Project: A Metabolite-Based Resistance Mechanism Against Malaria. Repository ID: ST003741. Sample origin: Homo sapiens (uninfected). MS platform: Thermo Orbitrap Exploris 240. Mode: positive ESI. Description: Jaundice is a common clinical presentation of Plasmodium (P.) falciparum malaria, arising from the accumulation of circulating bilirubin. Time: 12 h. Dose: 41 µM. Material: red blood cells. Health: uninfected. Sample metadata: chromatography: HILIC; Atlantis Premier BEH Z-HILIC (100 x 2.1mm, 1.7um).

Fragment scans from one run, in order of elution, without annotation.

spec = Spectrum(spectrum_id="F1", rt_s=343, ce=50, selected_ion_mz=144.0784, mass=[58.065, 84.081, 102.055], RelativeIntensity=[100, 80, 11])

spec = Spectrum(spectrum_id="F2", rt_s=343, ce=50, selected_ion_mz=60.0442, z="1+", mass=[42.034, 43.018, 60.044], RelativeIntensity=[2, 41, 100])

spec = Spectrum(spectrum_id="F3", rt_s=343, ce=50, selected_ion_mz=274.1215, mass=[58.019, 139.033, 171.059, 249.811], RelativeIntensity=[55, 100, 64, 64])

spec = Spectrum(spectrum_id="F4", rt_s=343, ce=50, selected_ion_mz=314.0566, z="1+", mass=[59.870, 94.263, 120.894, 134.535, 289.324], RelativeIntensity=[93, 94, 88, 100, 90])

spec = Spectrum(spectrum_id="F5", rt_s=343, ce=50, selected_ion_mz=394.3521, mass=[68.002, 148.169, 220.983, 299.000], RelativeIntensity=[71, 71, 96, 100])

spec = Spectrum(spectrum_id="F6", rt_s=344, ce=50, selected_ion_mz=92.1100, mass=[44.049, 53.951, 68.992, 72.008, 73.903, 74.087, 92.110], RelativeIntensity=[34, 31, 28, 27, 27, 87, 100])

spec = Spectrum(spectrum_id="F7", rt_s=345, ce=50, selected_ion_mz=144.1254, mass=[58.065, 84.081, 102.055, 144.125], RelativeIntensity=[100, 81, 11, 10])

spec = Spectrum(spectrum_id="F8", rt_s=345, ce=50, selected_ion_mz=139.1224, mass=[47.053, 74.087, 92.110, 121.040, 139.123], RelativeIntensity=[8, 13, 100, 3, 25])

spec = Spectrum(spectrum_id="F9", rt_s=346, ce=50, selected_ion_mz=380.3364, mass=[51.834, 108.030, 114.127, 126.456], RelativeIntensity=[91, 100, 87, 90])

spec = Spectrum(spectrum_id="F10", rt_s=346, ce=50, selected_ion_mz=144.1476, mass=[58.065, 84.081, 102.055], RelativeIntensity=[100, 74, 9])

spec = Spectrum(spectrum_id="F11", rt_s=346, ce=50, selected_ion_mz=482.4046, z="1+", mass=[60.181, 61.522, 65.076, 89.060, 125.964, 181.304, 404.569], RelativeIntensity=[46, 49, 52, 100, 48, 69, 57])

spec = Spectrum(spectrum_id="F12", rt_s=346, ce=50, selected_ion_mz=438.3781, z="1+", mass=[50.360, 61.198, 89.060, 209.293], RelativeIntensity=[75, 69, 100, 89])

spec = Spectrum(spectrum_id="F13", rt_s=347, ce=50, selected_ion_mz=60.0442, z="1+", mass=[42.034, 43.018, 60.044], RelativeIntensity=[2, 34, 100])

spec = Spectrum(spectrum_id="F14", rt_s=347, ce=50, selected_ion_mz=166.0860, mass=[77.460, 79.285, 104.467, 120.081, 136.306, 166.083], RelativeIntensity=[18, 19, 18, 94, 20, 100])

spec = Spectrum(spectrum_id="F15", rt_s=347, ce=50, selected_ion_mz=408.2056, mass=[73.259, 94.349, 110.645, 186.411, 309.293], RelativeIntensity=[88, 100, 93, 80, 93])

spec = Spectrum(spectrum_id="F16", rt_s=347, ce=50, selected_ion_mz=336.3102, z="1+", mass=[51.313, 121.382, 265.849], RelativeIntensity=[92, 85, 100])

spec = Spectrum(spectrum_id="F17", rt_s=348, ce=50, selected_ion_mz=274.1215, mass=[53.777, 60.475, 62.570, 139.033], RelativeIntensity=[71, 60, 66, 100])

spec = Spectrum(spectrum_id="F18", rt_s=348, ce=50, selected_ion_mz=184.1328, mass=[132.518, 184.133], RelativeIntensity=[12, 100])

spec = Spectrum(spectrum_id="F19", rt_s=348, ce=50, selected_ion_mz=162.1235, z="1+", mass=[48.468, 53.147, 55.410, 72.133, 119.481], RelativeIntensity=[70, 82, 75, 89, 100])

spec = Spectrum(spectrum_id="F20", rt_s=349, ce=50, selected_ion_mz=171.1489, mass=[46.065, 72.044, 83.086, 89.071, 111.943, 171.151], RelativeIntensity=[81, 100, 39, 77, 27, 58])

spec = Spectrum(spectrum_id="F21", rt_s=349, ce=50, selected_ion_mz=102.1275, mass=[46.926, 102.128], RelativeIntensity=[12, 100])

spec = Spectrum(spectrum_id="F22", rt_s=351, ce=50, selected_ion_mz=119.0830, mass=[58.065, 59.068, 59.073, 60.076], RelativeIntensity=[32, 44, 67, 100])

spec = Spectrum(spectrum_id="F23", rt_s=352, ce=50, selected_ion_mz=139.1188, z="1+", mass=[47.053, 74.087, 92.110, 97.941, 121.040, 139.123], RelativeIntensity=[8, 15, 100, 9, 13, 92])

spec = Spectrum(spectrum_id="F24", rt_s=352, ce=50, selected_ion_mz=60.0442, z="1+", mass=[42.034, 43.018, 60.044], RelativeIntensity=[2, 35, 100])

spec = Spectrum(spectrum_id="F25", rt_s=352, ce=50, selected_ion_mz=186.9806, mass=[49.992, 94.112, 99.111, 119.976], RelativeIntensity=[70, 67, 85, 100])

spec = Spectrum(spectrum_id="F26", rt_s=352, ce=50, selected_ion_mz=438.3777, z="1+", mass=[87.884, 89.060, 107.920, 166.932, 220.884], RelativeIntensity=[84, 100, 91, 85, 83])

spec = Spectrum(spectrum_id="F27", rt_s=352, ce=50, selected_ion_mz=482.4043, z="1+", mass=[74.893, 161.819, 186.066, 213.011, 305.862], RelativeIntensity=[84, 100, 85, 82, 96])

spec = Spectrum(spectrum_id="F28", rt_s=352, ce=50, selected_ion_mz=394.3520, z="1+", mass=[51.313, 58.223, 68.100, 75.680, 80.058, 150.765, 203.634, 394.349], RelativeIntensity=[94, 83, 81, 79, 77, 100, 93, 89])

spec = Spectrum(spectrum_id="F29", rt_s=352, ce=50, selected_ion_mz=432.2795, mass=[95.708, 129.950, 131.537, 306.062], RelativeIntensity=[94, 89, 96, 100])

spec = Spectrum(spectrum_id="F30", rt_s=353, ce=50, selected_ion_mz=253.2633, mass=[78.845, 180.491, 208.953, 253.263], RelativeIntensity=[21, 22, 20, 100])

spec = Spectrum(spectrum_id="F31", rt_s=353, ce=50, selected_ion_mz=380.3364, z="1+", mass=[94.381, 94.401, 109.224, 113.743, 117.866, 136.364, 152.296, 192.716, 217.981], RelativeIntensity=[93, 90, 86, 82, 100, 85, 89, 81, 82])

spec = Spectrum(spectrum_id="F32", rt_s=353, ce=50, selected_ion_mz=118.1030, mass=[58.065, 59.073], RelativeIntensity=[44, 100])

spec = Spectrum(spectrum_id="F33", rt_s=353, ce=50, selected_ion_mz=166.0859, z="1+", mass=[103.068, 103.095, 120.081, 166.084], RelativeIntensity=[29, 33, 100, 59])

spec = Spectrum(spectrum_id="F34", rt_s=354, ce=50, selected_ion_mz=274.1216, mass=[65.496, 139.032, 147.226], RelativeIntensity=[57, 100, 61])

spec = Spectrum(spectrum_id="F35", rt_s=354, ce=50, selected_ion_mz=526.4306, mass=[89.060, 94.468, 113.880, 140.474, 368.559, 434.992], RelativeIntensity=[100, 77, 77, 94, 83, 82])

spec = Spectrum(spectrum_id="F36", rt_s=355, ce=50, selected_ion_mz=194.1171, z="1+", mass=[57.984, 58.065, 107.049, 135.044, 194.117], RelativeIntensity=[11, 26, 30, 100, 70])

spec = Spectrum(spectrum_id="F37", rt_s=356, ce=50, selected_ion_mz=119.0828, mass=[58.065, 59.068, 59.073, 60.076], RelativeIntensity=[38, 47, 76, 100])

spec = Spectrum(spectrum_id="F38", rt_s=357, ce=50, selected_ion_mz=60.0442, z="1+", mass=[41.052, 42.034, 43.018, 60.044], RelativeIntensity=[1, 2, 37, 100])

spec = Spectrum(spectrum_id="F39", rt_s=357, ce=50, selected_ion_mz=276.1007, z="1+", mass=[62.026, 69.054, 141.010, 200.085], RelativeIntensity=[47, 40, 44, 100])

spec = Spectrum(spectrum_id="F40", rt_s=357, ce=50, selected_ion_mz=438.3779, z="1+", mass=[60.540, 61.791, 74.189, 89.060, 94.938, 102.932, 173.716], RelativeIntensity=[76, 62, 65, 100, 62, 80, 73])

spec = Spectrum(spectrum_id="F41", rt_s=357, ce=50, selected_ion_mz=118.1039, mass=[58.065, 59.073], RelativeIntensity=[42, 100])

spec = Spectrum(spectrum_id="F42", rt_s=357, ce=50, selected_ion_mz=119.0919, mass=[58.065, 59.068, 59.073, 60.076, 119.090], RelativeIntensity=[4, 6, 9, 12, 100])

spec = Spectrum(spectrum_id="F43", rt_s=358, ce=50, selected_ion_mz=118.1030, mass=[58.065, 59.073], RelativeIntensity=[47, 100])

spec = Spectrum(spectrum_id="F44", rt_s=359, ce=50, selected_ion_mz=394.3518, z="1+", mass=[64.034, 77.925, 99.038, 108.049, 257.855], RelativeIntensity=[99, 92, 100, 83, 93])

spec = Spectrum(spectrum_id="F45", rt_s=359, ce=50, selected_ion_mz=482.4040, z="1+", mass=[74.642, 89.060, 100.404, 364.797], RelativeIntensity=[49, 100, 52, 57])

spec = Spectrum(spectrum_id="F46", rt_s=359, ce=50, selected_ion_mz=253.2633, mass=[78.320, 168.223, 193.471, 227.862, 253.265], RelativeIntensity=[22, 20, 24, 20, 100])

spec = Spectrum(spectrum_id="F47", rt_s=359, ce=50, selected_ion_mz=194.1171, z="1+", mass=[58.065, 107.049, 135.044, 166.993, 194.117], RelativeIntensity=[28, 21, 100, 9, 71])

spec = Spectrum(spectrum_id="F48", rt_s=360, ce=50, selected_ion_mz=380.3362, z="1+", mass=[92.183, 169.683, 254.326], RelativeIntensity=[95, 95, 100])

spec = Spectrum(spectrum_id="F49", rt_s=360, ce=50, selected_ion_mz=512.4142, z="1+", mass=[67.765, 95.693, 117.112, 164.272, 291.023, 435.074], RelativeIntensity=[83, 89, 84, 92, 94, 100])

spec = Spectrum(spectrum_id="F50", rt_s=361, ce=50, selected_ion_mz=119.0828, mass=[58.065, 59.068, 59.073, 60.070, 60.076], RelativeIntensity=[35, 47, 72, 13, 100])

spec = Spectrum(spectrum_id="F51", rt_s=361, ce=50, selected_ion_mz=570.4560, mass=[70.666, 74.328, 115.576], RelativeIntensity=[86, 94, 100])

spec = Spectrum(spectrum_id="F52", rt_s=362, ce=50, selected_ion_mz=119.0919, mass=[58.065, 59.068, 59.073, 60.076, 119.090], RelativeIntensity=[4, 6, 10, 13, 100])

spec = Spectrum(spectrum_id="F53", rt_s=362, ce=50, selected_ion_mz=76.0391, mass=[76.040, 76.076], RelativeIntensity=[80, 100])

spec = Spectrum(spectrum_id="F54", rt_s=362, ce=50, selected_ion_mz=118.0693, mass=[58.065, 59.073], RelativeIntensity=[46, 100])

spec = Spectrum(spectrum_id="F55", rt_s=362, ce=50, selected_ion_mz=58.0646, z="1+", mass=[40.991, 42.034, 43.018, 50.075, 54.978], RelativeIntensity=[3, 5, 100, 2, 3])

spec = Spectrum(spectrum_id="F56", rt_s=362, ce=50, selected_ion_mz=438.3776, mass=[65.749, 89.060, 107.318, 112.478], RelativeIntensity=[99, 96, 100, 95])

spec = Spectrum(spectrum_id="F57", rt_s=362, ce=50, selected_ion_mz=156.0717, mass=[60.056, 63.017, 74.096, 107.066, 109.063, 112.052, 130.063, 138.048], RelativeIntensity=[100, 80, 26, 27, 63, 35, 28, 33])

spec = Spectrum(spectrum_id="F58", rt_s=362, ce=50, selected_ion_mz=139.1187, mass=[59.970, 92.110, 98.097, 121.039], RelativeIntensity=[11, 100, 13, 20])

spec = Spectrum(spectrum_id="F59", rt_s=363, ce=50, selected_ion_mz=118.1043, mass=[58.065, 59.073, 118.108], RelativeIntensity=[44, 100, 3])

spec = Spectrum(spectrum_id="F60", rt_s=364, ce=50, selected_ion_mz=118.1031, mass=[58.065, 59.073], RelativeIntensity=[46, 100])

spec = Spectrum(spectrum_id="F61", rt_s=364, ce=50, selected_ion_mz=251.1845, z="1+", mass=[59.049, 60.794, 67.957, 81.734, 166.721], RelativeIntensity=[85, 91, 100, 89, 88])

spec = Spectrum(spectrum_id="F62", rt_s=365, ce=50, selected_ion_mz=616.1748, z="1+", mass=[92.069, 123.140, 402.299, 482.124, 483.127, 497.141, 498.148, 557.162, 616.174], RelativeIntensity=[5, 6, 6, 9, 14, 56, 71, 85, 100])

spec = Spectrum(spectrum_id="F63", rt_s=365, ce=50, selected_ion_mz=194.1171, mass=[58.065, 92.909, 107.049, 135.044, 194.117], RelativeIntensity=[23, 8, 19, 100, 50])

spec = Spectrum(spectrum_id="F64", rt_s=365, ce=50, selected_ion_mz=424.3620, mass=[50.935, 89.060, 137.047, 370.989], RelativeIntensity=[93, 100, 87, 88])

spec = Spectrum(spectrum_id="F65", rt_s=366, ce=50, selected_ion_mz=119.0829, mass=[58.065, 59.069, 59.073, 60.070, 60.076], RelativeIntensity=[35, 46, 78, 13, 100])

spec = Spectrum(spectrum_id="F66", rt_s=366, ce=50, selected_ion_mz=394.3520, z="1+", mass=[64.582, 95.040, 103.539, 113.756, 125.476, 333.333, 347.981], RelativeIntensity=[100, 78, 84, 85, 92, 98, 93])

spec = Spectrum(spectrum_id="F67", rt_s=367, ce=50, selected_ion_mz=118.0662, mass=[58.065, 59.073, 118.065], RelativeIntensity=[41, 100, 4])

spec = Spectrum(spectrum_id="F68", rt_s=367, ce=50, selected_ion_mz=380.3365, mass=[53.803, 56.941, 94.512, 174.277, 200.517, 211.198, 215.676, 247.200], RelativeIntensity=[100, 79, 88, 76, 78, 83, 89, 92])

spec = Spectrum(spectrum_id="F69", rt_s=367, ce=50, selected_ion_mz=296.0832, mass=[69.175, 157.116, 179.005, 185.383, 214.791], RelativeIntensity=[73, 77, 100, 62, 87])

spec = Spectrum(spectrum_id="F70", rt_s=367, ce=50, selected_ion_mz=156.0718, mass=[60.056, 63.017, 74.097, 77.028, 78.067, 89.055, 91.040, 107.065, 109.063, 111.092, 112.052, 130.063, 138.049, 156.072], RelativeIntensity=[100, 60, 7, 5, 7, 4, 9, 13, 52, 4, 3, 6, 30, 7])

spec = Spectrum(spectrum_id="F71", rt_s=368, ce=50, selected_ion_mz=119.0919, mass=[58.065, 59.068, 59.073, 60.076, 119.090], RelativeIntensity=[4, 5, 10, 13, 100])

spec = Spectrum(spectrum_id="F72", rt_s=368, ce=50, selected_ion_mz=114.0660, mass=[44.049, 96.947, 114.066], RelativeIntensity=[83, 8, 100])

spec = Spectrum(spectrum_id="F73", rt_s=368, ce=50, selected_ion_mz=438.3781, mass=[50.075, 51.513, 68.304, 83.852, 89.060, 152.358, 208.502, 307.421], RelativeIntensity=[44, 47, 46, 48, 100, 47, 42, 46])

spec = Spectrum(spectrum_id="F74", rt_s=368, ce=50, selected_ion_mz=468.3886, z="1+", mass=[89.060, 192.228, 417.586], RelativeIntensity=[100, 84, 82])

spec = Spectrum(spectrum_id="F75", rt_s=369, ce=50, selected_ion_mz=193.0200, mass=[49.787, 50.330, 56.719, 58.025, 61.542, 76.492, 118.355, 193.020], RelativeIntensity=[12, 12, 12, 12, 13, 14, 13, 100])

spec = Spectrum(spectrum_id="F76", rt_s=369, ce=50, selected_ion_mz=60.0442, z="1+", mass=[42.034, 43.018, 60.044], RelativeIntensity=[2, 34, 100])

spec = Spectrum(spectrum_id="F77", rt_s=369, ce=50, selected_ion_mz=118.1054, mass=[58.065, 59.073], RelativeIntensity=[44, 100])

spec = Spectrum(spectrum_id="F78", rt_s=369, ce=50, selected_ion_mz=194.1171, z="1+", mass=[58.065, 107.049, 135.044, 194.117], RelativeIntensity=[34, 22, 100, 49])

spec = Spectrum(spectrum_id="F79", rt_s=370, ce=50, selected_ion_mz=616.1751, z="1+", mass=[468.100, 482.119, 483.125, 497.142, 498.149, 557.164, 616.176], RelativeIntensity=[5, 5, 12, 43, 70, 66, 100])

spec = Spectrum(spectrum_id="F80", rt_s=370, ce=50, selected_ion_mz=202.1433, mass=[58.065, 202.144], RelativeIntensity=[95, 100])

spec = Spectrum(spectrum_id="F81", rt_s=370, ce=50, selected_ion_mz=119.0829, mass=[58.065, 59.068, 59.073, 60.076], RelativeIntensity=[35, 45, 65, 100])

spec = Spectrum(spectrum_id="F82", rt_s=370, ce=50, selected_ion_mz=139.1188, mass=[70.065, 92.110, 111.092, 121.040], RelativeIntensity=[18, 100, 17, 24])

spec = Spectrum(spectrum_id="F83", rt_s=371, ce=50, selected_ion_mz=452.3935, mass=[84.047, 112.983, 136.868, 165.103, 275.099], RelativeIntensity=[100, 90, 89, 83, 96])

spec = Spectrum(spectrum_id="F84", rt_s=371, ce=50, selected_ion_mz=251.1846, mass=[59.049, 68.764], RelativeIntensity=[100, 64])

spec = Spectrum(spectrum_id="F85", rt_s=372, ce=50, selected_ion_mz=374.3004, mass=[62.953, 64.327, 75.908, 82.451, 366.082], RelativeIntensity=[92, 100, 87, 83, 91])

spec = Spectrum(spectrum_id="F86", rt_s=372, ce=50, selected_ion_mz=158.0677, mass=[60.057, 65.013, 89.042, 111.059], RelativeIntensity=[100, 70, 29, 63])

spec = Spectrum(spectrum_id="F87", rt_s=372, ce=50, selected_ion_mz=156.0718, mass=[60.057, 63.017, 77.028, 78.067, 89.055, 91.040, 107.065, 109.063, 138.048, 156.072], RelativeIntensity=[100, 56, 4, 5, 4, 9, 14, 49, 29, 6])

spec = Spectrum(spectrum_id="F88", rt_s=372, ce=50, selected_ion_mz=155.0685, mass=[59.053, 60.056, 62.014, 63.017, 108.060], RelativeIntensity=[67, 46, 59, 100, 42])

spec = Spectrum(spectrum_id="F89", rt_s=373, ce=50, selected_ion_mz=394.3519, mass=[58.920, 94.861, 235.252, 363.846], RelativeIntensity=[82, 88, 98, 100])

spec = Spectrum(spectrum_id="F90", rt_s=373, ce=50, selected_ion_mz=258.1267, mass=[126.025, 141.048, 192.033, 239.947], RelativeIntensity=[67, 100, 24, 22])

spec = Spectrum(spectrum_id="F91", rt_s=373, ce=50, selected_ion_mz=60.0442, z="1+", mass=[42.034, 43.018, 43.029, 60.044], RelativeIntensity=[2, 36, 11, 100])
